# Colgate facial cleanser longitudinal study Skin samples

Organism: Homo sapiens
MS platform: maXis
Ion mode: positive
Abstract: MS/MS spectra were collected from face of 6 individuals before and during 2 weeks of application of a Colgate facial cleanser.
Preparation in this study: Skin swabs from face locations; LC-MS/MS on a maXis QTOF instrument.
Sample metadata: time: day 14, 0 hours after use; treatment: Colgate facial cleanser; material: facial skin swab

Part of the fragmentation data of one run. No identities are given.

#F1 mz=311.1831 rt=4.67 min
mass Intensity
137.095 9
151.151 3
193.127 4
211.173 4
257.050 5
265.971 8
271.161 10
277.180 6
277.218 18
287.119 5
293.215 4
301.132 4
309.165 5
311.182 100

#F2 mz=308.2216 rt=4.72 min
mass Intensity
135.078 4
165.130 16
175.146 15
183.174 12
201.059 19
214.141 13
235.076 14
249.108 16
257.076 15
289.182 19
290.218 15
290.276 21
302.117 5
308.219 100

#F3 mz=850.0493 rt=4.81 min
mass Intensity
227.925 4
235.977 4
245.930 4
265.157 4
359.946 4
429.282 4
523.968 5
655.984 6
675.982 10
677.011 4
808.000 100
809.007 13
810.024 5
850.047 36

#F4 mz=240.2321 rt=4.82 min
mass Intensity
85.101 15
240.230 100

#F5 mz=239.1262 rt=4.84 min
mass Intensity
99.119 12
133.099 11
163.073 7
180.145 21
183.165 16
217.265 5
221.096 14
239.128 100

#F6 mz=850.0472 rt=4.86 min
mass Intensity
212.914 5
256.965 6
319.943 5
339.159 6
359.944 6
431.955 5
563.970 4
675.996 10
676.990 9
693.991 5
695.987 6
808.003 100
808.997 19
850.048 35

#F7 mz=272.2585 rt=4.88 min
mass Intensity
104.075 10
122.109 14
209.124 7
254.257 9
255.154 8
255.250 7
257.017 4
272.262 100

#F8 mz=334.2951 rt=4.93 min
mass Intensity
96.087 14
102.055 10
107.066 22
111.120 19
140.070 18
149.055 15
181.120 14
217.206 16
297.299 11
298.277 12
316.289 22
332.177 16
332.326 18
334.299 100

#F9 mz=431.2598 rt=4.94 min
mass Intensity
115.086 20
133.061 17
133.099 17
207.047 16
232.880 10
272.017 10
319.233 18
328.179 11
329.199 10
334.162 13
371.250 11
384.122 14
394.251 20
431.265 100

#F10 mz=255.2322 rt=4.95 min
mass Intensity
97.103 40
125.093 19
136.121 27
139.105 22
143.104 43
163.110 25
167.008 19
171.132 18
172.027 25
195.131 19
210.121 37
227.129 100
238.226 18
255.229 65

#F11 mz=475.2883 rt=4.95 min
mass Intensity
107.006 4
165.093 7
238.231 5
287.129 8
308.254 4
327.033 5
331.163 13
397.031 4
413.259 4
415.246 5
419.293 4
434.172 6
441.323 5
475.293 100

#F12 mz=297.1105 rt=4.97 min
mass Intensity
95.085 21
135.113 12
141.130 18
142.935 32
163.151 17
175.123 6
206.088 11
221.150 10
226.209 8
239.233 11
257.250 18
281.178 10
295.156 8
297.114 100

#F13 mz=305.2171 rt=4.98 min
mass Intensity
111.116 15
125.085 12
141.089 12
147.091 3
189.126 12
205.185 6
219.191 10
263.126 7
287.201 100
288.208 17
289.194 13

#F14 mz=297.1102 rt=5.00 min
mass Intensity
142.937 29
149.133 8
240.240 13
249.102 11
254.284 8
255.229 15
257.246 10
277.215 10
297.107 100

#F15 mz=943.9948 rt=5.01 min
mass Intensity
125.063 12
187.152 13
239.151 14
262.873 10
333.167 13
446.243 12
479.154 13
540.253 11
555.340 11
571.224 12
718.469 12
784.468 11
861.406 11
943.983 100

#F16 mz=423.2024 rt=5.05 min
mass Intensity
155.071 8
156.083 17
183.113 10
221.117 9
221.130 11
334.047 8
337.124 10
368.278 9
377.143 9
405.258 11
407.326 8
412.257 8
421.272 20
423.202 100

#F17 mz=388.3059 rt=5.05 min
mass Intensity
132.050 8
160.092 11
165.124 14
191.099 11
191.144 21
204.125 16
205.119 11
228.145 5
291.192 9
319.117 10
338.996 11
386.225 13
388.311 100

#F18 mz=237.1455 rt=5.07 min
mass Intensity
95.049 9
237.147 100

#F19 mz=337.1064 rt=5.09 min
mass Intensity
195.098 11
220.138 5
247.089 6
259.161 8
279.117 11
295.180 6
296.196 7
311.181 6
321.239 5
331.217 8
335.154 5
335.182 5
335.224 23
337.102 100

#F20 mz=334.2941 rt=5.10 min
mass Intensity
128.974 14
131.081 45
171.131 27
262.269 33
266.275 29
292.966 41
298.280 46
311.191 82
312.192 41
313.174 49
314.293 22
334.290 100

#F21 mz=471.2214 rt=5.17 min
mass Intensity
83.087 21
151.097 62
183.103 18
225.008 100
226.009 20
291.257 25
313.059 37
331.076 59
332.082 18
364.143 23
365.128 29
383.148 18
469.225 22
469.327 19

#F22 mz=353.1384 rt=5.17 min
mass Intensity
96.088 15
97.100 16
133.086 13
173.121 11
183.174 9
184.177 11
259.210 9
311.114 10
312.119 7
315.132 10
326.181 9
335.269 11
351.273 12
353.137 100

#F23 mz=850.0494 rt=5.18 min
mass Intensity
299.923 2
319.935 2
411.934 3
437.194 2
451.963 2
523.961 2
543.960 4
563.969 3
655.975 2
675.971 7
807.999 100
809.002 17
809.997 3
850.047 50

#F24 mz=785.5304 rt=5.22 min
mass Intensity
268.264 100
269.267 18
270.272 2
371.327 86
372.332 20
373.333 3

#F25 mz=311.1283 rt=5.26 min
mass Intensity
83.039 14
111.046 24
153.162 13
155.046 5
157.116 13
189.118 14
280.227 8
292.180 4
293.138 8
293.209 2
309.023 12
311.130 100

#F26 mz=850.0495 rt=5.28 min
mass Intensity
232.917 3
245.938 4
319.931 2
391.927 2
543.962 7
563.971 4
635.985 3
655.975 3
675.976 11
693.981 3
695.984 3
808.000 100
809.007 17
850.045 33

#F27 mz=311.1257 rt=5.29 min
mass Intensity
185.185 20
195.145 27
236.099 9
263.119 13
269.083 13
280.243 15
289.279 16
293.204 5
295.208 23
309.106 15
311.126 100

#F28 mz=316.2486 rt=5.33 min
mass Intensity
95.085 22
103.037 25
106.050 100
125.095 21
195.118 14
252.271 28
270.272 20
276.199 22
279.252 5
282.276 17
284.192 16
285.256 16

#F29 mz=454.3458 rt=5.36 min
mass Intensity
94.058 21
95.064 31
171.168 16
176.118 21
213.088 29
285.153 19
291.198 21
350.122 17
366.294 17
367.245 26
389.144 19
390.142 46
394.319 16
454.347 100

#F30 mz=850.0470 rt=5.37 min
mass Intensity
175.986 6
236.962 4
246.916 3
289.938 3
299.165 9
299.923 6
319.934 8
320.925 3
543.958 5
563.969 4
675.981 12
808.001 100
809.000 16
850.042 30

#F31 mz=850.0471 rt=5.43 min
mass Intensity
227.926 8
299.164 4
359.958 7
412.922 4
451.958 4
460.996 4
523.941 4
563.963 7
655.992 7
675.984 20
807.999 100
809.001 24
809.973 4
850.042 43

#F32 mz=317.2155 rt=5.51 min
mass Intensity
137.131 19
165.054 17
165.163 21
169.162 16
187.156 16
207.104 28
211.173 17
239.134 16
253.138 14
270.281 17
271.170 100
277.188 54
278.203 14
295.201 51

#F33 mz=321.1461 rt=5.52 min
mass Intensity
109.099 10
155.093 9
192.117 7
273.160 8
277.224 9
278.183 15
279.156 5
319.182 5
319.219 8
319.236 11
321.151 100

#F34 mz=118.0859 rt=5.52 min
mass Intensity
117.050 23
118.085 100

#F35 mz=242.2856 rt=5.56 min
mass Intensity
83.048 8
103.081 13
121.103 14
123.117 9
147.125 17
163.154 9
205.194 12
207.164 17
242.286 100

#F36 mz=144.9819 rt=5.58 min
mass Intensity
121.969 36
131.963 23
144.980 100

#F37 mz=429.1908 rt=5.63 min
mass Intensity
89.060 6
101.061 7
133.089 8
195.125 17
225.151 6
241.158 5
261.183 8
287.190 8
324.341 6
349.298 100
350.306 21
367.160 17
385.151 14
429.192 75

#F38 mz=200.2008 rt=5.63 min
mass Intensity
177.128 4
200.201 100

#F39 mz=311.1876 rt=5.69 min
mass Intensity
85.099 51
97.104 57
110.110 44
114.137 41
169.198 35
171.140 31
195.105 50
211.200 37
221.149 30
291.219 34
293.213 100
294.222 44
295.217 30
309.225 40

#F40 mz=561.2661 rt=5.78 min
mass Intensity
89.059 4
177.109 2
221.138 2
228.139 2
239.087 2
283.178 2
287.261 2
327.206 4
441.316 6
461.277 2
481.320 2
481.375 12
482.379 6
561.267 100

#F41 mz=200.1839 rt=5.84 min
mass Intensity
100.075 70
114.092 78
129.078 17
154.127 100
156.145 92
170.153 60
183.102 75
187.105 44
196.162 60
198.174 22

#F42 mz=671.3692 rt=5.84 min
mass Intensity
133.085 5
177.113 3
193.195 2
211.212 4
288.260 2
296.293 2
298.249 3
316.250 5
399.178 12
400.183 2
587.468 4
591.409 100
592.413 29
593.414 8

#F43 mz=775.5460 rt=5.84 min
mass Intensity
296.295 100
297.300 25
341.269 17
342.272 8
399.178 10
399.360 51
400.360 18
421.220 8
421.341 65
422.350 30
679.466 51
680.463 19
693.984 12
775.548 12

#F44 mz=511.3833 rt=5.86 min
mass Intensity
95.046 28
111.070 36
133.087 27
147.115 30
177.111 100
185.189 64
189.126 25
239.150 34
274.242 26
293.209 24
371.226 65
429.318 47
509.231 28
511.376 52

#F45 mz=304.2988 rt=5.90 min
mass Intensity
91.052 22
99.074 6
151.100 8
163.108 5
211.200 5
212.237 27
258.123 2
267.196 4
269.190 6
304.296 100

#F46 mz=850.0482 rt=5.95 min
mass Intensity
359.946 5
385.289 4
451.962 4
471.962 3
523.961 3
543.955 6
563.967 6
655.965 3
655.992 3
675.979 12
808.004 100
809.001 23
810.017 4
850.049 34

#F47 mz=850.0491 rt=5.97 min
mass Intensity
245.934 2
319.926 3
385.291 2
431.938 4
451.951 4
451.984 2
523.947 5
543.967 3
563.962 4
655.971 4
675.989 8
807.999 100
808.999 16
850.047 34

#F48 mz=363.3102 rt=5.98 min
mass Intensity
86.103 12
89.061 53
126.020 10
133.086 21
169.055 15
177.116 30
189.130 11
195.124 100
196.125 10
213.111 11
217.190 11
224.140 11
329.248 13
361.245 15

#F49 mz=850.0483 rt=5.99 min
mass Intensity
175.991 4
226.920 4
246.929 5
299.924 6
385.291 5
386.322 5
431.951 6
523.945 4
563.987 4
675.977 12
808.001 100
809.000 23
810.007 5
850.045 29

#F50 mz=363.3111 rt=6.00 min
mass Intensity
89.059 47
97.100 50
107.083 45
113.060 48
113.100 55
117.085 39
125.057 46
133.086 90
141.163 48
151.094 42
155.046 45
177.113 100
195.120 80
196.125 80

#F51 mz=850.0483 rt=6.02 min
mass Intensity
236.966 4
248.915 4
297.934 4
385.292 9
431.942 4
451.954 6
523.975 5
655.995 4
675.987 11
677.001 6
695.993 5
808.004 100
809.006 18
850.046 38

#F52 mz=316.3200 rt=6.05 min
mass Intensity
93.068 36
95.084 42
149.061 47
201.133 45
237.195 33
268.287 31
280.295 31
298.314 100
299.311 48
314.190 26
314.317 42

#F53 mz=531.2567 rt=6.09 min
mass Intensity
133.087 4
169.203 2
177.115 5
283.176 7
284.185 2
301.271 2
319.215 3
327.265 2
412.308 2
427.338 2
451.295 5
451.362 48
452.364 12
531.258 100

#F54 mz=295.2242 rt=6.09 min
mass Intensity
95.088 23
147.120 17
150.093 25
161.132 42
163.151 16
179.145 23
200.098 23
241.195 14
259.218 18
275.197 17
277.221 100
278.214 30
293.213 64
295.223 83

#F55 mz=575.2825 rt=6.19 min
mass Intensity
177.111 9
221.130 7
239.157 6
257.251 6
258.089 6
266.159 7
301.279 7
309.195 5
327.199 13
455.336 5
495.393 100
496.394 29
497.400 4
575.285 37

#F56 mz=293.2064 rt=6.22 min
mass Intensity
109.098 18
147.117 11
161.128 9
171.119 8
173.126 11
177.132 8
248.212 3
274.197 9
275.226 8
277.210 53
280.241 7
293.205 100

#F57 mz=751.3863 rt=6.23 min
mass Intensity
87.043 1
97.105 1
239.082 1
309.130 1
327.218 1
397.264 1
631.436 8
632.445 3
649.445 1
650.452 3
651.454 4
671.488 2
672.503 1
751.390 100

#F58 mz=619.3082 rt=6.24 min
mass Intensity
133.085 11
177.111 30
179.144 11
213.039 13
221.175 12
301.275 16
335.122 26
371.222 15
389.314 10
539.412 77
540.421 49
597.335 9
617.411 9
619.312 100

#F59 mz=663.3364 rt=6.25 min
mass Intensity
177.114 5
195.062 4
221.142 5
288.154 4
301.274 4
309.195 3
366.213 3
523.378 4
543.410 9
544.402 5
583.445 41
584.443 14
627.422 3
663.337 100

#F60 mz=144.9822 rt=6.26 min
mass Intensity
100.110 14
103.959 25
107.087 5
121.967 82
131.968 11
144.983 100
